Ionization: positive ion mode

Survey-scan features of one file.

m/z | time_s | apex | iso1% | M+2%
229.141 | 951 | 2.5e1 | - | -
649.606 | 951 | 2.4e1 | - | -
511.469 | 951 | 2.2e1 | - | -
705.643 | 951 | 1.3e1 | - | -
631.569 | 952 | 2.2e1 | - | -
535.481 | 952 | 1.9e1 | - | -
645.568 | 952 | 1.8e1 | - | -
470.458 | 952 | 1.6e1 | - | -
720.668 | 952 | 1.6e1 | - | -
527.514 | 952 | 1.5e1 | - | -
687.641 | 952 | 1.0e1 | - | -
498.475 | 952 | 3.3e1 | - | -
577.518 | 952 | 3.1e1 | - | -
515.331 | 952 | 1.6e1 | - | -
938.538 | 952 | 1.5e1 | - | -
602.529 | 953 | 4.4e1 | - | -
513.480 | 953 | 1.9e1 | - | -
468.427 | 953 | 1.8e1 | - | -
492.435 | 953 | 1.3e1 | - | -
101.018 | 953 | 1.3e1 | - | -
582.565 | 953 | 4.2e1 | - | -
607.568 | 953 | 3.2e1 | - | -
642.546 | 953 | 3.1e1 | - | -
633.589 | 953 | 2.6e1 | - | -
241.879 | 953 | 2.2e1 | - | -
163.994 | 953 | 1.6e1 | - | -
103.967 | 953 | 1.1e1 | - | -
648.599 | 954 | 4.2e1 | - | -
647.583 | 954 | 2.6e1 | - | -
532.463 | 954 | 2.4e1 | - | -
666.670 | 954 | 1.5e1 | - | -
539.506 | 954 | 3.5e1 | - | -
565.512 | 954 | 3.4e1 | - | -
113.968 | 954 | 2.9e1 | - | -
676.625 | 954 | 2.6e1 | 62 | -
928.173 | 954 | 1.2e1 | - | -
662.618 | 955 | 3.7e1 | - | -
546.473 | 955 | 3.2e1 | - | -
496.461 | 955 | 3.2e1 | - | -
615.534 | 955 | 2.0e1 | - | -
